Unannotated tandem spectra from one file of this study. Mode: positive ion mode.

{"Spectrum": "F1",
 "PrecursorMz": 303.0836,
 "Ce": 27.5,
 "mz_array": [303.0846, 213.0343, 204.0289, 201.0575, 183.8434, 127.0389, 110.0038, 98.9758, 97.0285, 85.0290, 73.0288, 71.9417, 61.0293, 52.0067],
 "intensity_array": [100, 23, 32, 19, 20, 37, 17, 64, 36, 60, 27, 18, 39, 17]}

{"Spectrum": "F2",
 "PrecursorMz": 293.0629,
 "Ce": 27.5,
 "mz_array": [293.0631, 203.0397, 161.0292, 143.0182],
 "intensity_array": [100, 4, 9, 5]}

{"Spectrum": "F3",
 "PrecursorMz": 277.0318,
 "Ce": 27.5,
 "mz_array": [277.0314, 163.8188, 161.0297],
 "intensity_array": [100, 42, 71]}

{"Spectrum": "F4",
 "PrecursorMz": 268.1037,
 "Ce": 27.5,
 "mz_array": [268.1039, 136.0617],
 "intensity_array": [5, 100]}

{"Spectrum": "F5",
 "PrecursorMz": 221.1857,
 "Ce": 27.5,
 "mz_array": [104.1073, 60.0816],
 "intensity_array": [100, 5]}

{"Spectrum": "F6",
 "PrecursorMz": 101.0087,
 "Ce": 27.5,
 "mz_array": [101.0087, 84.0451, 84.0116, 83.0609, 83.0148, 82.0142, 78.0096, 74.0608, 60.0451, 59.0612, 57.0455, 56.9655, 56.0503, 55.0551],
 "intensity_array": [50, 12, 11, 11, 25, 8, 6, 8, 24, 100, 5, 14, 49, 5]}

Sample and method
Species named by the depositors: Oenanthe javanica
Instrument: Q Exactive
Title: Reference metabolome of Oenanthe javanica, several tissues, redundant spectra removed
